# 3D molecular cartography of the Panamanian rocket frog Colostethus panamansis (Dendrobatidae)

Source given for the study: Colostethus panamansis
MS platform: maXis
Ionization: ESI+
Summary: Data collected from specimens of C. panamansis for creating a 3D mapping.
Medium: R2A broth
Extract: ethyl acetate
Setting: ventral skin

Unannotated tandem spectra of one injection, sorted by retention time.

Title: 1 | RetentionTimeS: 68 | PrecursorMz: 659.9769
               m/z  RelativeIntensity
          106.9500                 19
          122.9214                 25
          174.9374                 19
          190.9120                 11
          191.0828                 12
          226.9502                 60
          232.8825                 11
          232.9058                 17
          242.9231                100
          244.9306                 15
          248.8815                 31
          250.8802                 12
          258.8971                 27
          316.8683                 17
          318.8685                 14
          378.8991                 19
          380.8947                 11
          384.8609                 16
END

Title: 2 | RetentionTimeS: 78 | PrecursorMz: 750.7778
               m/z  RelativeIntensity
          122.9236                 45
          124.9218                  8
          174.9370                  8
          190.9109                 23
          206.8855                  9
          226.9491                  5
          242.9244                 56
          244.9248                  5
          258.8976                100
          260.8968                 18
          274.8718                 25
          326.8851                 10
          342.8630                  5
          378.8973                 10
          394.8729                 18
          410.8495                  6
          446.8855                  8
          462.8612                 11
END

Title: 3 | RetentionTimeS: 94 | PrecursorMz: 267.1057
               m/z  RelativeIntensity
          110.0711                100
          111.0735                  9
          115.0893                  5
          116.0649                  5
          134.0253                 16
          148.0885                  9
          156.0809                  5
          176.0815                 71
          177.0837                 11
          178.0640                  6
          194.0931                 18
          204.0772                 12
          221.1036                 31
          222.0884                  5
          222.1108                  5
          239.1140                  9
          249.0925                  5
          267.1088                 22
END

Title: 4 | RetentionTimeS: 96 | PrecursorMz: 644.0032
               m/z  RelativeIntensity
          132.0681                  9
          140.0786                  9
          145.0497                  8
          164.9188                 12
          171.1037                  8
          242.1499                 14
          261.0351                  9
          269.0702                 11
          301.1508                 30
          302.1688                  8
          317.1526                  7
          365.1036                 14
          374.2080                 13
          394.0480                  7
          396.1863                  8
          464.0262                  9
          546.3317                  8
          644.0089                100
END

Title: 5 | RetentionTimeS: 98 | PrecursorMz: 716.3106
               m/z  RelativeIntensity
          171.1120                 27
          189.0861                  3
          233.1588                  8
          287.1690                  4
          338.1770                  3
          346.2095                  5
          356.1958                  6
          357.1788                 10
          358.1766                  2
          374.2034                100
          375.2054                 17
END

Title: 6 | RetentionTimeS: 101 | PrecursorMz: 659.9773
               m/z  RelativeIntensity
          136.0861                  6
          156.1066                  6
          159.0767                  6
          169.0999                  7
          189.0858                100
          190.0917                  9
          191.0610                  7
          225.0906                  7
          230.0823                  6
          258.1476                 15
          272.1290                  7
          280.1180                  6
          311.1718                  8
          317.1467                 10
          318.1384                  6
          319.1350                 11
          320.1635                  6
          559.2874                  9
END

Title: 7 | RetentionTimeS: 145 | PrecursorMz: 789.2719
               m/z  RelativeIntensity
           96.0440                 15
          109.0272                  8
          132.0647                100
          133.0674                 15
          145.0480                  7
          163.0589                 27
          178.0761                  7
          244.0840                  6
          284.8574                  7
          294.1187                 27
          325.1111                 34
          387.1858                  9
          456.1679                  5
          487.1631                  6
          505.1871                  6
          618.2256                 13
          691.2877                  5
          780.2766                 13
END

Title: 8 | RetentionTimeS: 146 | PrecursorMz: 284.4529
               m/z  RelativeIntensity
          114.0521                 32
          115.0849                 48
          129.1026                 38
          153.1000                 40
          168.1053                 32
          181.1060                 35
          193.0937                 39
          205.9375                 33
          210.0909                 34
          227.1039                100
          227.7880                 51
          243.1060                 48
          247.1044                 33
          248.1653                 33
          254.1537                 37
          263.1027                 67
          269.1194                 34
          270.0909                 74
END

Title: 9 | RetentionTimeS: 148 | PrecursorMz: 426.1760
               m/z  RelativeIntensity
          113.0739                 46
          114.0539                 52
          131.0801                 33
          136.0614                 28
          152.0708                 20
          173.0870                 21
          204.0736                 28
          246.1086                 88
          264.1160                 22
          309.1400                 25
          315.1067                 27
          317.1273                100
          354.1501                 21
          364.6531                 69
          383.1342                 23
          389.1205                 21
          417.1745                 43
          417.6724                 21
END

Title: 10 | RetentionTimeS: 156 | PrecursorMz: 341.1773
               m/z  RelativeIntensity
          105.0343                  3
          115.0849                  4
          116.0695                  7
          122.1020                  3
          126.0575                  3
          130.0505                 12
          147.0757                 40
          148.0798                  5
          158.0929                  5
          169.0609                  9
          175.1192                  3
          189.0849                  4
          195.0735                  4
          215.1120                  5
          227.1018                 13
          244.1293                100
          245.1298                  7
          246.1288                  4
END

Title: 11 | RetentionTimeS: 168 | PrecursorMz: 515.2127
               m/z  RelativeIntensity
          112.0898                 34
          115.0845                 40
          140.0797                 52
          144.0160                 31
          152.0706                 42
          154.0975                 32
          155.0457                 65
          155.0789                 45
          205.0811                 67
          272.1281                 32
          284.1562                 30
          311.1499                 55
          319.0487                 35
          329.1497                 44
          386.1863                100
          425.1339                 32
          480.1830                 37
          507.7049                 40
END

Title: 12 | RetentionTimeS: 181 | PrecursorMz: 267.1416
               m/z  RelativeIntensity
          100.0806                  3
          110.0739                  7
          122.0714                 13
          123.0768                  5
          124.0920                  4
          141.0652                 12
          156.0754                  5
          165.1006                  4
          170.0685                  4
          178.0898                  4
          183.1124                 11
          192.1098                  4
          209.1393                 17
          210.1424                  9
          211.1075                100
          231.8600                  3
          237.1344                 15
          239.1535                  9
END

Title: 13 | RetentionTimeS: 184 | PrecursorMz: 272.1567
               m/z  RelativeIntensity
          110.0714                  5
          115.0853                  3
          130.0884                  5
          141.0653                 10
          141.0989                  4
          149.0871                  3
          165.0993                 13
          169.1333                  6
          170.0724                  4
          183.1140                  8
          192.1168                  3
          193.1008                  5
          197.1280                  5
          202.9671                  5
          211.1078                100
          212.1092                 30
          241.1031                  3
          270.1514                 18
END

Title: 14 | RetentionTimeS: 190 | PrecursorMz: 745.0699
               m/z  RelativeIntensity
          112.0499                100
          145.0476                  3
          147.1129                  5
          213.0176                  6
          254.0965                  3
          306.0471                  3
          324.0587                 49
          325.0548                 14
          326.0681                  6
          349.1029                  4
          379.0428                  4
          380.0737                  5
          462.1856                  5
          548.0527                  4
          622.0306                  8
          623.0426                  4
          629.1074                  3
          647.1055                  9
END

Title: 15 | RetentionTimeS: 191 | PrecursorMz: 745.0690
               m/z  RelativeIntensity
          112.0505                100
          113.0528                 20
          145.0484                  6
          189.0991                  7
          240.1365                  5
          241.1452                  4
          252.0692                  4
          264.0703                  5
          270.0634                  5
          306.0491                  5
          324.0614                 67
          325.0662                 20
          425.9951                  4
          622.0177                  7
          622.0590                  6
          629.0954                  4
          647.1039                  8
          648.1289                  4
END

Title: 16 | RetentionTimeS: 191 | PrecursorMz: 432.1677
               m/z  RelativeIntensity
          129.1025                  4
          145.0593                  8
          146.0609                  4
          173.0547                 30
          181.0905                  3
          185.0578                  5
          185.0874                  6
          189.0869                100
          190.0882                 15
          199.0709                  4
          216.1003                  6
          231.0965                  6
          243.0978                  3
          255.1300                  3
          260.1302                  4
          286.1418                  4
          317.1293                  3
          333.1600                  4
END

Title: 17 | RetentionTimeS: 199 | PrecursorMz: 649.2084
               m/z  RelativeIntensity
           97.0241                  6
          112.0505                100
          132.0659                  9
          145.0475                 58
          146.0674                  6
          163.0662                  8
          168.0530                  6
          199.0758                  9
          201.0783                  6
          209.1185                  6
          226.0866                  7
          285.0809                  6
          324.0616                 21
          325.1112                 12
          452.7028                  7
          498.3759                  6
          555.3293                  7
          622.0199                  7
END

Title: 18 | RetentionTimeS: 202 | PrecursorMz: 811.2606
               m/z  RelativeIntensity
          127.0403                 13
          145.0492                100
          163.0589                 79
          164.0490                  7
          173.0487                  9
          187.1127                  8
          258.0032                  7
          289.0991                 11
          324.0597                  7
          325.1122                 32
          326.1260                  9
          346.0665                 12
          351.0227                  7
          368.0396                  6
          468.9282                  7
          600.9084                  6
          622.0181                  9
          716.3286                  7
END

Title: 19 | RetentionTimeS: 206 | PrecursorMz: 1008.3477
               m/z  RelativeIntensity
          109.0165                  6
          145.0474                 54
          146.0496                 13
          163.0593                 35
          190.0667                  6
          226.1567                 13
          230.1230                  6
          263.0985                  6
          287.1158                  6
          289.0913                 21
          325.1133                100
          343.1024                  7
          487.1731                  9
          524.1180                  7
          563.9241                  7
          677.0997                  7
          678.0866                  6
          698.2092                  7
END

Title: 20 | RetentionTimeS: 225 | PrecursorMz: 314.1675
               m/z  RelativeIntensity
           98.0619                  6
          109.0505                  3
          129.1008                  5
          148.1133                  6
          149.0552                  4
          165.1094                  4
          165.1426                  4
          167.1194                  4
          172.9393                  4
          205.1052                  4
          209.9392                  3
          217.1177                100
          218.0742                  4
          218.1186                 14
          227.1025                  4
          233.9162                  3
          238.1210                  4
          267.8769                  5
END

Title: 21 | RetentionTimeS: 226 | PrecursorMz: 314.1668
               m/z  RelativeIntensity
          112.0895                  5
          113.0763                  4
          127.0863                  5
          132.0077                  4
          143.0422                  4
          149.0927                  4
          159.9681                  4
          167.1237                  5
          187.1112                  5
          195.1145                  5
          217.0586                  4
          217.1171                100
          218.1152                 12
          221.2187                  5
          226.9159                  4
          228.1088                  4
          296.1865                  4
          314.1711                 12
END

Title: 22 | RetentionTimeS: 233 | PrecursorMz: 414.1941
               m/z  RelativeIntensity
          127.0854                 10
          134.0294                  9
          148.0552                  6
          158.0887                  7
          170.1387                  7
          175.1191                 18
          189.0861                100
          197.0924                  6
          226.1501                 11
          227.0992                  7
          269.1215                  6
          286.0872                  7
          286.1402                 22
          287.1469                  8
          301.0601                  6
          324.0543                  6
          362.1476                  6
          380.1624                  7
END

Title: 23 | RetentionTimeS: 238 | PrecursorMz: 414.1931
               m/z  RelativeIntensity
          109.0748                 10
          112.0858                 12
          127.0870                 20
          129.1008                  8
          155.0791                  9
          156.0740                 12
          166.9206                  8
          173.1108                  9
          189.0862                100
          190.0900                 20
          209.0909                 11
          226.1175                 13
          237.1294                 11
          284.0780                 11
          286.1442                 52
          287.1419                 13
          292.1750                 10
          364.7671                  8
END

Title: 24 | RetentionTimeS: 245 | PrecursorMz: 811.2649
               m/z  RelativeIntensity
          127.0415                  7
          145.0502                100
          163.0584                 43
          187.1124                  6
          192.1109                  7
          201.0368                  6
          212.1487                 12
          294.1379                  9
          325.1047                 24
          356.1307                  6
          487.2385                  9
          493.1955                  6
          542.7314                  6
          553.0202                  6
          622.0324                 11
          636.9016                  8
          640.9540                  6
          682.0947                  6
END

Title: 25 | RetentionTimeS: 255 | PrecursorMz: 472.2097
               m/z  RelativeIntensity
          102.0579                 12
          112.0875                  7
          115.0848                  9
          148.0609                 12
          170.0427                 13
          181.0952                  8
          188.1010                  6
          205.0796                 24
          209.0921                 20
          213.0205                  8
          240.1448                 15
          251.1188                 12
          268.1429                 12
          283.1500                  7
          308.1317                 21
          343.1768                 32
          344.1729                  8
          472.2100                100
END

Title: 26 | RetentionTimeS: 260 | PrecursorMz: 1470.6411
               m/z  RelativeIntensity
           98.9855                  6
          196.9613                 87
          198.9730                  4
          294.9378                 81
          392.9146                100
          394.9128                  5
          490.8895                 77
          588.8682                 59
          589.8735                  6
          590.8734                  4
          632.1209                  4
          685.5452                  4
          686.8441                 32
          784.8281                 19
          882.7938                 17
          980.7503                  5
          980.7921                  9
         1078.7654                  4
END

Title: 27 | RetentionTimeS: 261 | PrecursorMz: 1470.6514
               m/z  RelativeIntensity
           98.9821                  7
           99.0049                  4
          196.9596                 76
          214.9691                  3
          294.9367                 78
          392.9138                100
          393.9144                  3
          394.9170                  5
          490.8900                 92
          492.9012                  4
          512.9998                  3
          588.8690                 71
          686.8442                 27
          784.8208                 20
          786.8476                  4
          882.8045                 15
          980.7994                  5
         1078.7240                  4
END

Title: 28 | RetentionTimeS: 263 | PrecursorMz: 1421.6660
               m/z  RelativeIntensity
           98.9872                 10
          196.9597                 98
          213.9859                  5
          294.9380                100
          392.9119                 71
          402.0954                  5
          403.2050                  5
          490.8899                 62
          588.8643                 65
          686.8380                 22
          688.8384                  7
          733.0150                  4
          784.8251                 26
          882.7814                 25
          919.1347                  5
          980.7589                 13
          980.7875                 12
         1078.7738                  8
END

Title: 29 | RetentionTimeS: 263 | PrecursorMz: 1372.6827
               m/z  RelativeIntensity
           98.9838                  5
          196.9608                 54
          294.9367                 97
          296.9465                  4
          375.1874                  3
          392.9135                100
          393.9102                  4
          490.8916                 66
          492.8934                  5
          588.8704                 42
          589.1334                  3
          591.5765                  3
          686.8427                 30
          784.7276                  3
          784.8298                 10
          876.3314                  3
          882.7883                  8
         1078.7678                  4
END

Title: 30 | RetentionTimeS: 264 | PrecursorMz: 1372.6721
               m/z  RelativeIntensity
           98.9840                  5
          196.9606                 56
          294.9367                 76
          294.9952                  3
          392.9143                100
          394.9138                  5
          490.8917                 66
          491.8913                  3
          492.8983                  5
          588.8693                 38
          686.8445                 22
          688.8480                  2
          784.8195                 11
          828.2427                  2
          833.3431                  2
          882.8097                  7
          980.7822                  4
         1078.7401                  4
END

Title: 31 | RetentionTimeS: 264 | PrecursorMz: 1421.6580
               m/z  RelativeIntensity
           98.9826                  6
          196.9595                100
          294.9388                 79
          296.9372                  4
          392.9128                 63
          409.9341                  8
          490.8876                 63
          588.8699                 32
          590.8693                  6
          641.7561                  4
          641.7927                  5
          686.8495                 24
          688.8569                  4
          784.8262                 19
          882.7925                 11
          980.7595                  8
          980.8000                  6
         1078.7509                  9
END

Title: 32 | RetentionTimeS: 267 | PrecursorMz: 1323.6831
               m/z  RelativeIntensity
          196.9601                100
          293.1603                  8
          294.9389                 59
          392.9143                 69
          488.1198                  8
          490.8913                 36
          537.1625                  7
          543.8019                  7
          588.8749                 33
          634.1005                  9
          641.7860                  8
          686.8548                 24
          784.2772                  9
          784.8172                 16
          789.3723                  7
          864.0663                  7
          882.8107                 14
          980.7661                  8
END

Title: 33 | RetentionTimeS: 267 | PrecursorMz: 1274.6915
               m/z  RelativeIntensity
           98.9844                  6
          185.1742                  4
          196.9605                 80
          214.9695                  4
          267.2727                  4
          292.1771                  4
          294.9394                100
          365.9668                  3
          392.9142                 98
          394.9160                  4
          395.6648                  3
          490.8919                 66
          492.8907                  5
          493.1208                  3
          588.8639                 26
          686.8605                 13
          777.3363                  3
          821.7419                  4
END

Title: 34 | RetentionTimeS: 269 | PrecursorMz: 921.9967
               m/z  RelativeIntensity
          136.9353                  4
          138.9359                  4
          196.9631                  5
          262.0449                  4
          325.1165                  8
          327.1124                  3
          332.8789                  3
          338.9028                  8
          350.8936                 16
          429.8144                  3
          430.2325                  3
          430.8603                 70
          437.1096                  3
          487.1692                  5
          518.6931                  3
          651.2445                  3
          922.0028                100
END

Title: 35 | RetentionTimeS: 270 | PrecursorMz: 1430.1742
               m/z  RelativeIntensity
          196.9592                100
          213.9797                  7
          294.9391                 77
          311.9610                  8
          392.9120                 37
          409.9381                 18
          414.8934                 21
          490.8882                 57
          507.9194                 12
          588.8776                 23
          610.8503                 22
          648.7969                  9
          686.8605                 17
          703.8776                 12
          708.8321                 10
          786.8233                  7
          899.8218                 18
          997.8266                  7
END

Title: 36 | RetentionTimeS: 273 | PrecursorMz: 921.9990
               m/z  RelativeIntensity
          136.9440                 10
          145.0424                 10
          163.0638                 15
          173.1260                 11
          196.9613                 22
          234.9163                 14
          316.9368                  9
          325.1119                 22
          332.8908                 17
          350.8956                 56
          416.8590                  9
          423.0894                 11
          430.8607                100
          432.2082                  8
          434.8508                 17
          528.8423                 20
          534.8030                  9
          548.2645                  9
END

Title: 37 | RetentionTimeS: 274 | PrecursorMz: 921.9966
               m/z  RelativeIntensity
           98.9793                  3
          136.9418                  3
          145.0478                  7
          196.9599                 14
          234.9175                  7
          261.0381                  4
          332.8828                  5
          333.0623                  5
          350.8899                 17
          368.9189                  3
          416.8644                  3
          430.8543                 36
          433.1987                  4
          433.9538                  4
          448.8722                  7
          487.1686                  5
          528.8456                  6
          922.0024                100
END

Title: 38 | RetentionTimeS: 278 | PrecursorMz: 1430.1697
               m/z  RelativeIntensity
           98.9872                  8
          196.9624                100
          294.9378                 80
          311.9682                  9
          392.9221                 24
          416.8778                  7
          436.8755                  6
          490.8893                 32
          507.9056                  8
          588.8685                 15
          605.8997                  8
          610.8605                 12
          626.8438                 10
          686.8622                 10
          784.8167                 15
          801.8529                  6
          980.7402                  7
          997.7809                  9
END

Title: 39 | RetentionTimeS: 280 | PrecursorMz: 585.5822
               m/z  RelativeIntensity
           98.9851                 22
          129.0926                  3
          196.9614                100
          227.0747                  2
          292.1607                  3
          294.9354                  4
          423.1238                  4
          558.0218                 13
END

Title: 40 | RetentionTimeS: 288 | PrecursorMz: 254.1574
               m/z  RelativeIntensity
          112.0829                  5
          122.0957                 12
          125.0687                  8
          126.0749                  5
          136.9294                  4
          137.0670                  5
          153.0630                  4
          155.0787                  7
          166.1341                 12
          167.1162                 37
          176.9610                  6
          194.1260                 33
          195.1119                100
          196.1197                 19
          207.0631                  4
          223.0996                  5
          237.1283                  7
          254.1585                 20
END

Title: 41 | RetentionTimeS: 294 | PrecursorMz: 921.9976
               m/z  RelativeIntensity
          127.0385                  4
          145.0509                  4
          163.0574                  7
          185.0857                  5
          259.0840                  4
          295.0063                  6
          325.1144                  7
          379.6677                  5
          430.8595                 20
          445.8330                  6
          483.0824                  4
          488.0845                  4
          528.8449                  5
          552.0614                  4
          606.0289                  4
          619.2347                  5
          775.3922                  4
          922.0090                100
END

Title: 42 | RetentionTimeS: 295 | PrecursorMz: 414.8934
               m/z  RelativeIntensity
          120.9667                100
          141.0988                  5
          143.0787                  6
          145.0970                  5
          152.1020                  5
          169.1014                  8
          171.0773                 10
          187.0678                  6
          189.0843                  5
          218.9400                 17
          240.0916                 10
          244.1267                 16
          256.9411                 21
          268.1253                  5
          269.1328                  6
          318.8933                 10
          336.9076                 21
          339.1633                  5
END

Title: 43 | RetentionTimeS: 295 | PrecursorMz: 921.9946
               m/z  RelativeIntensity
          132.0637                  5
          145.0437                  5
          163.0555                 11
          195.1114                  7
          261.0431                  7
          325.1143                  9
          350.8961                 14
          352.8916                  6
          430.8603                 21
          445.8234                 17
          522.1983                  7
          528.8224                  8
          643.9954                  6
          677.2236                  8
          682.3510                  6
          695.3525                  5
          811.2704                  7
          922.0082                100
END

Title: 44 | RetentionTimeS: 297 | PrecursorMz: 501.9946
               m/z  RelativeIntensity
           95.0210                  7
          110.0685                  5
          111.9633                  7
          112.0491                100
          112.0747                 15
          129.0448                  6
          131.0932                  7
          147.0713                  6
          201.0891                  5
          210.0833                  6
          241.0823                  5
          244.1295                  6
          253.0594                  7
          299.1537                  5
          306.0468                 11
          318.1363                 12
          367.7847                 10
          432.7111                  6
END

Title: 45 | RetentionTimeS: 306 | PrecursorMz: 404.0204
               m/z  RelativeIntensity
           97.0372                  9
          112.0487                100
          130.0477                  7
          136.0680                  8
          139.0851                  6
          183.0708                  8
          195.0091                  7
          199.0701                  7
          201.0883                  6
          217.1230                  7
          226.1189                 17
          228.0415                  7
          240.1059                  7
          242.1916                  6
          257.1002                  7
          327.1592                  6
          332.1156                  7
          353.1942                  7
END

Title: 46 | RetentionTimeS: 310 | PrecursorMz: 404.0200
               m/z  RelativeIntensity
           95.0242                 12
           97.0306                  8
          101.0700                  8
          112.0510                100
          113.0317                  6
          122.0649                  7
          127.0484                 11
          144.0593                  6
          148.0988                  6
          153.0652                  6
          155.0803                  5
          156.1193                  6
          183.0799                  6
          201.0850                  6
          213.1356                  7
          277.0919                  5
          282.0740                  6
          292.0458                  6
END

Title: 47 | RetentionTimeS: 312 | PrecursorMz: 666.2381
               m/z  RelativeIntensity
          144.0814                  7
          145.0500                 18
          434.1130                  7
          462.6907                 11
          573.2150                  7
          597.8625                  8
          614.1542                  8
          622.0305                 25
          623.0695                 11
          642.2188                 14
          647.7536                 10
          648.7203                  8
          651.2188                  7
          651.2513                  7
          651.7246                  7
          657.2359                 16
          657.7460                 17
          666.2428                100
END

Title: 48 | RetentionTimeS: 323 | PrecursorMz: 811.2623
               m/z  RelativeIntensity
          109.0297                 13
          112.0523                  6
          127.0402                 19
          145.0479                100
          146.0534                 10
          163.0607                 93
          164.0630                 13
          187.0941                  6
          289.0967                 17
          325.1143                 57
          326.1155                 11
          457.0620                  7
          584.6875                  7
          665.7288                 10
          666.2433                 17
          667.2330                  9
          696.3490                  7
          758.2485                  8
END

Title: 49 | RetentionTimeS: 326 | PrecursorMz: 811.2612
               m/z  RelativeIntensity
          127.0389                 22
          128.0374                  4
          144.8904                  4
          145.0489                100
          146.0565                 12
          163.0591                 72
          204.0912                  4
          211.0625                  4
          241.0745                  5
          289.0990                  6
          325.1170                 26
          326.1253                  8
          328.1158                  5
          350.9430                  4
          358.8940                  4
          531.1055                  4
          604.1249                  5
          622.2604                  4
END

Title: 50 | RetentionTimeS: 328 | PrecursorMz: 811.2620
               m/z  RelativeIntensity
           97.0270                  5
          112.0519                  6
          127.0387                 29
          128.0427                  5
          145.0480                100
          146.0533                 11
          163.0590                 59
          164.0556                  6
          185.0863                  6
          273.0380                  5
          289.0879                  6
          325.1096                 42
          325.1483                  5
          326.1191                  8
          366.1370                  6
          427.1286                  5
          500.7536                  5
          666.2397                  6
END

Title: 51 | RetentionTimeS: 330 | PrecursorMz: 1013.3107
               m/z  RelativeIntensity
          127.0355                  7
          130.0500                  6
          145.0478                 16
          146.0561                  9
          174.0430                  9
          185.0704                  7
          205.0788                  7
          223.0318                  6
          243.0194                  8
          272.1725                  6
          325.1172                 12
          326.1133                 24
          441.0992                  7
          508.2205                  7
          636.0607                  9
          681.6826                  8
          821.3414                  6
         1013.3221                100
END

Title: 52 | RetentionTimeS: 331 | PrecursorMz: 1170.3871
               m/z  RelativeIntensity
          143.0552                  5
          145.0469                 21
          163.0586                 30
          164.0582                  8
          253.0647                  6
          289.0958                  7
          325.1138                100
          326.1132                 11
          451.1330                  7
          487.1769                  9
          544.2352                  5
          550.5347                  5
          649.2415                  6
          650.2184                  7
          716.1256                  5
          741.1359                  5
          781.3878                  4
          872.8420                  5
END

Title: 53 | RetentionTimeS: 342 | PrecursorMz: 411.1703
               m/z  RelativeIntensity
          106.0510                 26
          113.0700                100
          114.0555                 36
          155.0823                 31
          204.0770                 41
          246.1088                 83
          286.0779                 26
          317.1310                 28
          336.1479                 25
          358.1544                 28
          358.6539                 37
          359.1568                 27
          363.1539                 23
          398.1375                 25
          399.1362                 56
          400.1322                 45
          403.1500                 34
          411.1729                 46
END

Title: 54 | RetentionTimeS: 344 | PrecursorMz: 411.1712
               m/z  RelativeIntensity
          113.0690                 45
          114.0560                 53
          131.0839                 52
          137.0687                 24
          159.0725                 27
          204.0783                 32
          246.1057                 87
          283.1084                 24
          303.1053                 38
          317.1196                 49
          335.6554                 23
          349.6520                 51
          358.6503                 92
          398.1413                 44
          399.1400                100
          402.6568                 61
          403.1603                 23
          411.1738                 60
END

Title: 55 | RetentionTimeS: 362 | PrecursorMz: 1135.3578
               m/z  RelativeIntensity
           97.0359                  9
          127.0372                  6
          145.0493                 29
          163.0585                 66
          204.0863                  7
          252.0506                  6
          289.0970                 20
          305.1405                 12
          325.1131                100
          326.1139                 14
          439.2122                  6
          445.0775                  7
          502.2249                  6
          644.0277                  7
          649.5832                  7
          754.9253                  6
          829.1998                  6
          883.1170                  6
END

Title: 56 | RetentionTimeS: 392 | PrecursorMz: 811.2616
               m/z  RelativeIntensity
          126.0533                  7
          127.0422                  8
          129.0446                  7
          142.9347                  6
          145.0491                100
          155.0792                 18
          163.0572                 37
          204.0962                  8
          243.0907                  6
          285.8980                  6
          289.0780                  6
          289.1148                  6
          325.1170                 16
          399.9743                  6
          466.2561                  7
          518.9246                  8
          622.0618                 10
          666.2491                  7
END

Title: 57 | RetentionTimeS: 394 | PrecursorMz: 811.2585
               m/z  RelativeIntensity
          109.0292                  7
          127.0371                  7
          145.0502                100
          146.0508                 11
          155.0817                 24
          163.0606                 63
          231.0964                 10
          241.0651                  8
          289.0906                 11
          325.1092                 45
          326.1195                 13
          327.0159                  7
          334.2021                  7
          425.9144                  9
          433.9237                  7
          574.8915                  7
          591.0723                  8
          798.2709                  7
END

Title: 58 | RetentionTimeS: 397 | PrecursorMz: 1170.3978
               m/z  RelativeIntensity
          145.0480                 27
          146.0516                  6
          155.0802                 17
          163.0609                 37
          171.0794                  8
          289.0963                  7
          325.1124                100
          326.0751                  7
          326.1172                 28
          343.1181                  6
          487.1669                 21
          488.1728                 10
          547.6191                  6
          568.1502                  6
          746.0692                  7
          789.5831                  7
          812.2702                  8
          826.1074                  7
END

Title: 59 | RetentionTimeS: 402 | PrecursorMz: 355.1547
               m/z  RelativeIntensity
          127.0850                  8
          130.0535                  6
          136.0757                  7
          147.0772                 14
          147.1104                  8
          155.0828                100
          155.1206                  6
          183.1154                  9
          183.1445                 20
          184.0844                  7
          192.0670                  8
          201.0876                 50
          215.0184                  6
          238.1599                  6
          247.0640                  7
          257.0416                  6
          293.1505                  7
          338.8024                  8
END

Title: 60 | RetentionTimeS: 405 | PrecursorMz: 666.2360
               m/z  RelativeIntensity
          120.9604                  8
          145.0515                 16
          325.1124                 16
          344.1933                  8
          363.9611                  7
          427.1300                 10
          570.6732                  9
          622.0333                100
          623.0378                 27
          636.7120                  9
          642.2336                 10
          643.2202                  7
          649.7363                  8
          651.7418                  7
          657.2463                 20
          657.7304                 12
          658.2534                  7
          666.2367                 90
END

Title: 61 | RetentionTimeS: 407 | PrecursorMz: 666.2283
               m/z  RelativeIntensity
          145.0482                  5
          163.0562                  9
          176.0546                  4
          325.1017                  4
          325.1285                  5
          337.0930                  4
          504.6706                  3
          555.7126                  4
          556.9601                  3
          622.0292                100
          623.0341                  9
          628.2206                  6
          642.2234                  6
          642.7147                  5
          651.2294                  5
          651.7511                  5
          657.2353                  7
          657.7392                  8
END

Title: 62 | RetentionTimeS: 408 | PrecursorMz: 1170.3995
               m/z  RelativeIntensity
           97.0318                  8
          145.0492                 38
          163.0582                 28
          164.0626                  6
          181.0764                  6
          271.0872                  7
          289.0940                  8
          290.1075                  7
          325.1111                100
          326.1187                 23
          327.1163                  9
          487.1633                 22
          488.1712                  9
          615.2414                  6
          649.2079                 10
          650.2090                 14
          702.9294                  7
          943.1574                  8
END

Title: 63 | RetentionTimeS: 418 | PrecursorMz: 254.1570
               m/z  RelativeIntensity
           97.0280                  2
           98.0594                  4
           99.0581                  3
          122.0968                  2
          125.0685                  9
          155.0763                  3
          167.1179                 22
          168.0929                  2
          168.1257                  6
          175.0909                  2
          193.0934                  7
          194.1254                  5
          195.1123                100
          196.1130                 14
          197.1168                  4
          237.1359                  2
          238.1399                  2
          254.1551                  5
END

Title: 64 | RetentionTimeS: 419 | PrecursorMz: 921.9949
               m/z  RelativeIntensity
          155.0801                 61
          209.9159                 57
          244.8865                 60
          315.1108                 56
          325.1129                100
          341.9396                 49
          477.5473                 89
          650.2184                 79
          662.6910                 85
          696.2012                 51
          711.4540                 51
          725.8453                 56
          810.2697                 72
          903.8782                 49
END

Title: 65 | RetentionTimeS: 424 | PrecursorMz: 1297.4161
               m/z  RelativeIntensity
          145.0459                 15
          163.0605                 30
          183.0785                  5
          254.1496                  9
          258.1694                  5
          271.0797                  7
          289.0822                  8
          307.1176                  5
          325.1130                100
          326.1054                  7
          327.1142                  6
          348.0757                  6
          487.1608                 28
          488.1650                  7
          649.2354                 10
          650.2293                 13
          830.9038                  6
          980.0784                  5
END

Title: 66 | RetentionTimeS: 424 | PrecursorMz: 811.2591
               m/z  RelativeIntensity
           97.0311                 17
          127.0379                 30
          128.0434                  6
          145.0487                100
          147.0577                  5
          163.0604                 71
          164.0656                  7
          164.9207                  6
          271.0711                  5
          289.0929                 12
          325.1123                 68
          326.1138                  8
          327.1237                  7
          454.2952                  5
          515.1570                  5
          572.5345                  5
          614.5131                  5
          677.9937                  5
END

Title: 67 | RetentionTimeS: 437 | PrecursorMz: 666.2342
               m/z  RelativeIntensity
          127.0364                  9
          145.0519                  9
          163.0625                 17
          185.0385                 14
          289.1071                  6
          297.0217                  5
          515.1667                  8
          559.2388                  6
          583.2712                  8
          604.7014                  6
          622.0255                100
          623.0003                  7
          623.0352                 22
          642.7266                  7
          648.2149                  6
          648.7293                 12
          651.2340                  8
          657.7339                 13
END

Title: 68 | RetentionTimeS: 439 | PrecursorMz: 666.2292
               m/z  RelativeIntensity
          100.0398                  9
          127.0367                 14
          145.0496                 28
          146.0544                  8
          163.0568                 18
          177.0874                  9
          283.9386                  7
          325.1117                 14
          453.0907                 11
          622.0325                100
          623.0208                 14
          642.2289                  9
          651.2284                 20
          651.7433                  8
          657.2400                 12
          657.7411                  8
          659.2329                  7
          666.2368                 70
END

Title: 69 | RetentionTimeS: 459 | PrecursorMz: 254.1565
               m/z  RelativeIntensity
           98.0602                 14
           99.0938                  7
          125.0692                 17
          148.9303                  5
          150.0910                  6
          152.1062                  6
          153.0704                  5
          167.1171                 45
          169.1319                  8
          193.1035                  5
          194.1353                  6
          195.0854                 10
          195.1136                100
          196.1113                  5
          197.1277                 16
          200.1563                  5
          226.1207                  5
          254.1589                 15
END

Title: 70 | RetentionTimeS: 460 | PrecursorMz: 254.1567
               m/z  RelativeIntensity
           97.0406                  4
           98.0579                  7
           99.0655                  4
          100.0751                  5
          125.0711                 16
          143.1449                  4
          152.0868                  3
          152.1057                  8
          167.1179                 15
          168.1207                  3
          169.1279                  7
          178.0758                  4
          189.9329                  3
          194.1293                  9
          195.1138                100
          196.1165                 15
          196.1466                  3
          197.1288                 30
END

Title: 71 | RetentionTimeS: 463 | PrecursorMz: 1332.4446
               m/z  RelativeIntensity
          145.0608                  9
          163.0601                 26
          212.1461                  5
          230.7412                  7
          235.0673                  5
          273.8089                  4
          325.1113                100
          325.1888                  5
          326.1098                  7
          451.1358                  5
          487.1599                 26
          488.1717                 10
          649.2047                 17
          674.7308                  4
          986.6177                  4
         1005.2618                  4
         1043.3658                  5
         1332.4520                  5
END

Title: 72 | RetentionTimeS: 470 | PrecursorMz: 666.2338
               m/z  RelativeIntensity
          112.0469                  8
          145.0500                 10
          163.0596                 30
          326.1185                  7
          370.1084                  9
          425.1379                  8
          487.1622                  9
          510.1764                  7
          546.8360                  8
          607.7136                  7
          622.0345                 27
          642.2396                 11
          642.7238                 10
          651.2510                 10
          651.7429                  9
          657.2358                 31
          657.7385                 11
          666.2410                100
END

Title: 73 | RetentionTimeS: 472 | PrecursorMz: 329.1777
               m/z  RelativeIntensity
          123.0848                  5
          127.0854                100
          128.0888                 13
          137.1009                  4
          155.0810                 71
          156.0784                  5
          169.1312                 28
          175.1077                  6
          183.1177                  5
          197.1182                  7
          209.1320                  7
          221.1432                  5
          226.1517                 11
          229.1603                  5
          254.1615                  6
          272.1650                  7
          287.9440                  5
          295.8076                  8
END

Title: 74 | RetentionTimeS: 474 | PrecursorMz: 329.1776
               m/z  RelativeIntensity
          116.0732                  7
          127.0861                 79
          138.0996                  7
          154.0845                  8
          155.0816                100
          169.1341                 20
          175.1007                  9
          176.1115                  7
          178.0849                  6
          179.0466                  6
          197.1278                  8
          226.1523                 14
          231.0916                 12
          254.1536                 11
          255.1522                  8
          272.1831                  7
          304.1225                  8
          312.1631                  7
END
